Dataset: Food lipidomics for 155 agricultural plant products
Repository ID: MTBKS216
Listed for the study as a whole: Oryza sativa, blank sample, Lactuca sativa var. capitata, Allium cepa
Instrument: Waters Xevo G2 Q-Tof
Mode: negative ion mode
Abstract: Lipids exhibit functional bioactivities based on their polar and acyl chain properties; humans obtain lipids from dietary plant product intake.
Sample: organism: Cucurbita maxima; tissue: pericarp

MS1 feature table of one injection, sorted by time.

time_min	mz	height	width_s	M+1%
9.92	106.041	2.9e2	3	-
9.92	322.722	2.8e2	2	-
9.92	221.845	6.3e2	2	-
9.92	320.718	5.4e2	1	-
9.92	219.848	2.8e2	6	-
9.92	696.471	2.7e2	4	-
9.92	813.396	2.1e2	4	-
9.93	148.053	2.7e2	2	-
9.93	162.840	2.0e2	2	-
9.93	110.039	2.2e2	3	-
9.94	758.470	3.8e2	1	-
9.94	201.958	3.4e2	3	-
9.94	199.802	2.4e2	2	-
9.95	142.882	3.6e2	3	-
9.95	732.442	2.6e2	3	-
9.95	139.010	2.0e2	2	-
9.95	144.883	7.1e2	2	-
9.95	187.943	3.2e2	3	-
9.95	100.931	2.9e2	1	-
9.95	125.038	2.5e2	3	-
9.96	695.469	5.9e2	1	-
9.96	182.840	2.5e2	2	-
9.96	197.810	5.3e2	4	-
9.98	320.716	4.8e2	4	-
9.98	789.393	3.0e2	2	-
9.98	187.941	4.4e2	3	-
9.98	727.410	1.9e2	2	-
9.99	698.476	2.8e2	3	-
9.99	181.939	2.4e2	2	-
9.99	134.040	2.3e2	2	-
9.99	182.836	2.2e2	3	-
9.99	791.410	2.1e2	3	-
10.00	697.483	5.5e2	4	-
10.00	146.879	3.1e2	2	-
10.00	813.404	3.1e2	2	-
10.00	792.423	3.5e2	1	-
10.00	692.447	3.8e2	2	-
10.00	938.548	1.9e2	3	-
10.01	694.459	4.4e2	5	-
10.03	695.467	6.2e2	5	-
10.03	673.476	3.2e2	2	-
10.03	754.427	4.4e2	2	34
10.03	107.026	1.8e2	2	-
10.04	322.717	6.1e2	3	-
10.04	692.436	5.9e2	2	-
10.04	199.801	2.3e2	3	-
10.05	127.050	3.3e2	4	-
10.05	951.505	2.6e2	1	-
10.06	160.842	3.0e2	2	-
10.06	134.036	2.3e2	3	-
10.06	162.843	2.1e2	1	-
10.06	485.283	2.1e2	3	-
10.06	672.476	5.5e2	5	-
10.06	121.041	2.0e2	2	-
10.08	694.453	4.2e2	2	-
10.08	124.050	2.8e2	1	-
10.08	938.533	2.6e2	4	-
10.08	751.397	2.6e2	3	-
10.08	694.467	2.8e2	3	-
10.08	732.449	2.5e2	3	-
10.08	937.527	2.4e2	2	-
10.09	754.430	3.3e2	2	-
10.09	695.458	5.9e2	3	-
10.10	197.809	5.4e2	7	-
10.10	756.436	4.1e2	1	-
10.10	231.933	2.9e2	2	-
10.11	697.487	5.3e2	3	-
10.11	123.055	2.8e2	1	-
10.11	112.988	2.6e2	1	-
10.11	144.883	6.1e2	3	-
10.11	142.885	3.1e2	5	-
10.12	695.471	6.0e2	3	-
10.12	121.040	2.8e2	2	-
10.12	123.058	2.7e2	1	-
10.13	937.540	6.5e2	1	-
10.13	195.815	4.4e2	2	-
10.13	951.509	2.7e2	2	-
10.13	219.846	2.2e2	5	-
10.13	182.836	2.2e2	4	-
10.13	320.718	5.0e2	2	-
10.13	952.526	1.9e2	3	-
10.14	673.480	3.0e2	7	-
10.14	485.284	3.2e2	2	-
10.14	100.934	2.8e2	2	-
10.15	121.036	2.0e2	2	-
10.16	324.719	2.4e2	2	-
10.16	698.502	1.9e2	3	-
10.17	320.712	3.3e2	2	-
10.17	100.937	3.3e2	2	-
10.17	699.493	3.1e2	3	-
10.17	137.010	2.0e2	3	-
10.18	791.415	2.0e2	2	-
10.19	144.881	3.8e2	6	-
10.19	789.391	2.6e2	2	-
10.19	737.442	2.0e2	2	-
10.19	755.440	1.9e2	2	-
10.20	195.812	6.4e2	3	-
10.20	320.715	2.6e2	2	-
10.20	148.050	2.1e2	1	-
10.20	162.841	2.8e2	2	-
10.20	187.943	3.2e2	3	-
10.20	146.967	2.1e2	4	-
10.21	169.878	2.1e2	3	-
10.22	485.283	3.0e2	2	-
10.22	158.976	3.0e2	7	-
10.22	952.516	2.3e2	3	-
10.22	695.472	6.8e2	2	-
10.22	182.835	2.1e2	3	-
10.22	142.882	3.3e2	4	-
10.24	124.052	2.3e2	4	-
10.24	672.467	5.6e2	3	-
10.25	695.461	6.8e2	2	-
10.25	322.717	4.9e2	7	-
10.25	694.461	2.5e2	2	-
10.26	142.885	5.2e2	2	-
10.26	100.934	4.8e2	1	-
10.26	937.550	4.7e2	2	-
10.26	187.940	4.3e2	1	-
10.26	952.513	3.4e2	1	-
10.26	951.525	2.0e2	3	-
10.26	769.425	3.3e2	3	-
10.26	106.040	3.2e2	13	-
10.26	139.008	3.1e2	2	-
10.27	754.443	4.4e2	2	-
10.27	155.079	2.0e2	2	-
10.27	698.488	2.2e2	2	-
10.27	107.026	2.0e2	3	-
10.28	182.837	3.6e2	2	-
10.28	146.968	2.6e2	4	-
10.28	180.864	2.1e2	1	-
10.28	195.808	5.3e2	2	-
10.28	699.495	5.0e2	2	-
10.28	732.452	2.2e2	2	-
10.29	219.847	3.2e2	4	-
10.30	197.806	4.1e2	5	-
10.30	318.717	2.6e2	1	-
10.30	756.450	2.7e2	4	-
10.30	226.899	2.1e2	2	-
10.30	120.053	1.8e2	2	-
10.31	324.708	3.7e2	2	-
10.32	144.883	3.9e2	5	-
10.32	123.054	5.0e2	3	-
10.32	134.033	2.4e2	5	-
10.33	485.293	1.9e2	2	-
10.34	697.480	6.2e2	3	-
10.34	673.479	2.5e2	2	-
10.34	769.442	2.0e2	1	-
10.35	125.033	3.5e2	2	-
10.35	148.054	2.5e2	3	-
10.35	694.455	7.4e2	3	-
10.36	695.471	6.7e2	2	-
10.36	737.451	1.9e2	2	-
10.36	182.840	3.4e2	2	-
10.36	937.551	3.0e2	2	-
10.37	197.808	4.1e2	8	-
10.37	142.874	2.0e2	2	-
10.38	322.716	5.9e2	4	-
10.38	754.431	3.0e2	2	-
10.39	124.055	2.1e2	3	-
10.40	123.056	4.5e2	3	-
10.40	732.446	3.2e2	3	-
10.40	111.019	1.9e2	3	-
10.40	195.813	4.7e2	2	-
10.42	692.438	3.8e2	2	-
10.42	320.717	6.3e2	4	-
10.42	158.973	2.0e2	3	-
10.43	937.552	2.5e2	2	-
10.43	695.469	5.8e2	4	-
10.43	142.879	4.9e2	2	-
10.43	231.937	4.1e2	1	-
10.43	134.035	2.5e2	3	-
10.43	789.402	2.8e2	2	-
10.43	136.052	2.5e2	2	-
10.44	219.846	2.4e2	2	-
10.44	672.472	5.1e2	6	-
10.45	937.527	2.6e2	2	-
10.45	485.288	3.1e2	2	-
10.45	122.036	2.1e2	2	-
10.45	699.482	2.9e2	2	-
10.46	692.438	3.8e2	2	-
10.46	123.058	3.6e2	1	-
10.46	754.439	3.5e2	2	-
10.46	324.968	2.8e2	3	-
10.46	107.027	2.4e2	2	-
10.46	100.933	2.7e2	8	-
10.46	727.416	2.0e2	2	-
10.48	322.715	4.1e2	4	-
10.48	124.049	3.9e2	3	-
10.48	697.489	5.9e2	2	-
10.48	106.039	2.6e2	2	-
10.49	692.431	6.3e2	1	-
10.49	199.805	3.2e2	3	-
10.49	696.483	2.6e2	4	-
10.49	138.017	1.9e2	2	-
10.50	673.471	3.6e2	2	-
10.50	139.008	3.2e2	1	-
10.50	142.883	5.0e2	1	-
10.50	732.449	2.1e2	5	-
10.50	729.424	2.0e2	2	-
10.50	160.841	1.9e2	2	-
